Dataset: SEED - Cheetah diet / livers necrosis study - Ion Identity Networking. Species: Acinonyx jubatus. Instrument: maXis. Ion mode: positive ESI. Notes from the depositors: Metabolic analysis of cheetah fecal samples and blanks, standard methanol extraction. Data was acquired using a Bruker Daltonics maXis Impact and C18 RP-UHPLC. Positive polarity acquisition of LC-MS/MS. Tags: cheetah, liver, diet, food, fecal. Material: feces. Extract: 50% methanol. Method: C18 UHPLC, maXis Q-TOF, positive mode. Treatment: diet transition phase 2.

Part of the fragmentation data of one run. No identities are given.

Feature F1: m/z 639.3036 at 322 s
288.1463	0.10
301.1547	1.00
302.1581	0.31
303.1346	0.14
329.1469	0.13
357.2740	0.07
401.1674	0.07
413.1689	0.09
429.1674	0.29
430.1664	0.12
431.1802	0.29
516.2373	0.24
637.2859	0.52
639.3046	0.18

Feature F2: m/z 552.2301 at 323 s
395.2259	0.75
396.2300	0.22
413.2357	0.97
414.2385	0.29
431.2463	0.30
493.1940	0.87
494.1964	0.20
511.2037	1.00
512.2067	0.28
529.2149	0.81
530.2187	0.23
531.2162	0.12
547.2252	0.22
548.2264	0.12

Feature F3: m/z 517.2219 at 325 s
135.1188	0.08
142.9384	1.00
144.9333	0.09
180.1033	0.09
303.1705	0.07
397.2705	0.21
413.2395	0.35
429.2383	0.09
431.2494	0.28
432.2487	0.07
449.2585	0.48
450.2655	0.11
467.2717	0.13
515.3724	0.22

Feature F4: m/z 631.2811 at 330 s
180.1022	0.10
329.1177	0.52
330.1206	0.09
341.1207	0.09
347.1278	0.67
348.1288	0.09
359.1296	0.11
365.1392	0.63
366.1464	0.10
377.1381	0.09
452.1830	0.13
506.1962	0.19
508.2082	0.36
631.2780	1.00

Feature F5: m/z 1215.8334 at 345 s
435.2505	0.05
819.5079	0.19
820.5131	0.18
821.5240	1.00
822.5281	0.50
823.5380	0.61
824.5442	0.25
825.5358	0.10

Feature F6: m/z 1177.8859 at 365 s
339.2685	0.10
357.2793	1.00
358.2823	0.42
359.2855	0.05
375.2895	0.30
376.2928	0.08
393.2997	0.03
767.5820	0.05
785.5923	0.24
786.5957	0.13
787.5990	0.04

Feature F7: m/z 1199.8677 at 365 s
415.2823	1.00
416.2858	0.26
417.2887	0.04
433.2928	0.12
434.2964	0.03
807.5746	0.19
808.5775	0.10

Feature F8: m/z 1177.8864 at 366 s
339.2687	0.11
357.2795	1.00
358.2827	0.44
359.2857	0.06
375.2896	0.29
376.2931	0.08
393.3002	0.03
767.5826	0.05
785.5930	0.23
786.5965	0.12
787.6001	0.03

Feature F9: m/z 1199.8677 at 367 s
413.2665	0.32
414.2704	0.09
415.2825	1.00
416.2859	0.26
417.2892	0.04
433.2931	0.12
434.2969	0.03
807.5745	0.17
808.5778	0.09

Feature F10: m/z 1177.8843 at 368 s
339.2686	0.06
355.2635	0.05
357.2792	1.00
358.2827	0.28
359.2861	0.04
373.2740	0.07
375.2898	0.16
376.2930	0.04
783.5766	0.03
785.5916	0.09
786.5954	0.05

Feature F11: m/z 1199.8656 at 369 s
413.2662	1.00
414.2695	0.28
415.2823	0.67
416.2853	0.14
433.2924	0.07
807.5693	0.09
808.5762	0.05

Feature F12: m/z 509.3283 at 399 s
136.0873	0.04
165.0911	0.82
166.0934	0.06
187.1141	0.03
205.1234	0.25
245.0473	1.00
246.0511	0.16
247.0439	0.06
285.0797	0.29
286.0811	0.05
455.3052	0.04
471.2811	0.04
477.2917	0.04
489.2888	0.10

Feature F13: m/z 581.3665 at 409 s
581.3678	1.00

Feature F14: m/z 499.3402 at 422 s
397.2419	0.39
398.2485	0.13
415.2531	0.46
416.2569	0.11
433.2627	0.74
434.2678	0.13
451.2731	1.00
452.2756	0.28
497.3479	0.05
499.3384	0.53

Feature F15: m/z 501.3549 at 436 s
499.3456	0.08
501.3549	1.00

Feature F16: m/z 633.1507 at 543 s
223.0640	0.03
225.0588	0.02
283.2619	0.03
285.0097	0.02
286.0108	0.01
287.0067	0.02
299.0628	0.02
301.0632	0.02
355.0700	0.03
356.0703	0.03
357.0688	0.05
361.0276	0.02
374.0979	0.02
633.1496	1.00

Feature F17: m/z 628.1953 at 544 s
223.0628	0.49
225.0437	0.21
267.0004	0.17
281.0492	0.15
285.0110	0.44
299.0624	0.32
300.0597	0.10
341.0148	0.10
355.0694	1.00
356.0718	0.27
357.0666	0.16
359.0278	0.19
371.0991	0.23
429.0889	0.11

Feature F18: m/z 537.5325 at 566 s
184.8866	0.05
185.8890	0.06
256.2593	0.07
281.2943	0.24
282.2802	1.00
283.2818	0.31
299.3083	0.11
311.2990	0.05
371.1683	0.06

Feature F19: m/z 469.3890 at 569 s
284.3324	0.06
469.3867	1.00

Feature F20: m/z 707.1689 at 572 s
223.0649	0.03
225.0593	0.02
281.0485	0.01
285.0085	0.01
299.0661	0.02
300.0667	0.01
355.0698	0.03
356.0725	0.04
357.0700	0.06
358.0764	0.02
359.0261	0.01
361.0290	0.03
431.0909	0.02
707.1697	1.00

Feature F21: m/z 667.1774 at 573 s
149.0438	0.22
221.0822	0.24
225.0430	0.27
239.0949	0.19
285.0102	0.25
311.2955	1.00
312.2966	0.21
341.0171	0.49
342.0191	0.23
355.0703	0.24
359.0302	0.87
360.0294	0.20
361.0240	0.18
429.0866	0.27

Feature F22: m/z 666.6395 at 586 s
283.2668	0.08
284.8150	0.13
285.8118	0.05
309.2766	0.19
311.2955	1.00
312.3010	0.23
359.0262	0.10
664.6192	0.07
666.6431	0.22

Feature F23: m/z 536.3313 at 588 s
253.0433	0.47
254.0502	0.08
281.2978	0.10
282.2790	0.85
283.2876	0.10
299.3060	0.19
309.1066	0.60
310.1037	0.08
327.1152	0.12
365.1668	1.00
366.1720	0.19
421.2287	0.21
422.2311	0.08
499.2755	0.28

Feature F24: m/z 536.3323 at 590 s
253.0444	0.16
256.2646	0.06
281.2955	0.14
282.2799	1.00
283.2835	0.22
299.3048	0.29
300.3088	0.12
309.1063	0.30
318.7916	0.06
365.1686	0.27
366.1693	0.09
408.7921	0.08
421.2252	0.05
499.2756	0.17

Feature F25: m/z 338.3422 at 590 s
69.0710	0.51
83.0846	0.85
88.0762	0.72
97.0659	0.54
97.1007	1.00
109.1009	0.58
116.1093	0.40
125.0970	0.43
135.1160	0.43
149.1323	0.37
172.1711	0.57
184.8862	0.47
219.2099	0.38
338.3440	0.67

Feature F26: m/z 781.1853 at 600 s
223.0646	0.03
283.0482	0.03
285.0128	0.03
299.0631	0.02
300.0652	0.03
301.0586	0.04
355.0672	0.08
356.0685	0.07
357.0729	0.05
358.0721	0.03
360.0311	0.03
373.1030	0.04
430.0896	0.03
781.1875	1.00

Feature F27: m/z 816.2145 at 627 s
149.0434	0.14
221.0828	0.22
225.0445	0.22
239.0936	0.33
281.0517	0.41
285.0118	0.22
299.0602	0.58
300.0623	0.22
341.0169	0.13
355.0708	1.00
356.0729	0.32
357.0688	0.36
359.0289	0.31
415.0388	0.24

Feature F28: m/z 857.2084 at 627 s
224.0685	0.03
355.0690	0.05
356.0695	0.09
357.0695	0.09
358.0675	0.06
359.0677	0.04
374.0965	0.04
855.2054	1.00
857.2083	0.77

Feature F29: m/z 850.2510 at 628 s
223.0637	0.23
281.0510	0.17
285.0091	0.10
299.0625	0.26
341.0152	0.13
355.0702	1.00
356.0692	0.28
357.0692	0.17
359.0290	0.29
360.0298	0.13
371.1006	0.29
372.1038	0.15
373.0938	0.10
429.0865	0.29

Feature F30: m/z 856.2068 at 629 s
190.9015	0.09
285.0109	0.08
299.0644	0.11
301.0589	0.13
355.0691	0.34
356.0689	0.24
357.0724	0.20
358.0699	0.11
359.0284	0.09
361.0260	0.12
371.0972	0.08
373.1004	0.13
431.0878	0.13
856.2092	1.00

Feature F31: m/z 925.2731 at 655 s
223.0646	0.17
281.0524	0.13
299.0617	0.18
341.0157	0.12
355.0710	1.00
356.0725	0.35
357.0702	0.21
359.0311	0.26
371.1011	0.49
372.1020	0.20
429.0889	0.36
431.0880	0.11
445.1204	0.13
922.0101	0.23

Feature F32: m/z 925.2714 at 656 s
223.0632	0.27
285.0082	0.10
299.0612	0.28
341.0180	0.16
355.0705	1.00
356.0730	0.28
357.0678	0.22
359.0307	0.30
371.1001	0.38
372.0998	0.16
429.0901	0.30
430.0870	0.17
445.1187	0.11
922.0096	0.20

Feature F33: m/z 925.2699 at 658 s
223.0640	0.18
285.0136	0.11
299.0616	0.26
355.0716	1.00
356.0733	0.28
357.0707	0.15
359.0279	0.32
371.1014	0.50
372.1047	0.14
429.0850	0.31
430.0893	0.16
445.1221	0.12
922.0054	0.41
923.0214	0.15

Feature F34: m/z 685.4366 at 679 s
685.4365	1.00

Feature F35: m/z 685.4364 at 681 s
683.4404	0.01
685.4367	1.00

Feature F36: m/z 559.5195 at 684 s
557.4454	0.05
559.5178	1.00

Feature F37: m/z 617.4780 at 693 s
475.9944	0.05
540.0052	0.09
558.0164	0.03
559.5176	1.00
560.5211	0.41
561.5262	0.08
615.5828	0.15

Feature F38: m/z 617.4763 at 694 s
393.9723	0.04
477.9893	0.04
540.0080	0.17
558.0126	0.04
559.4459	0.04
559.5178	1.00
560.5229	0.38
561.5249	0.08
615.5768	0.08

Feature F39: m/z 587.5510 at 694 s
585.3384	0.05
587.5504	1.00

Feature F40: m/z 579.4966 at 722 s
80.9481	0.10
132.9872	0.07
156.9868	0.05
158.9621	0.06
161.0195	0.05
216.9209	0.09
577.4169	0.04
579.4982	1.00
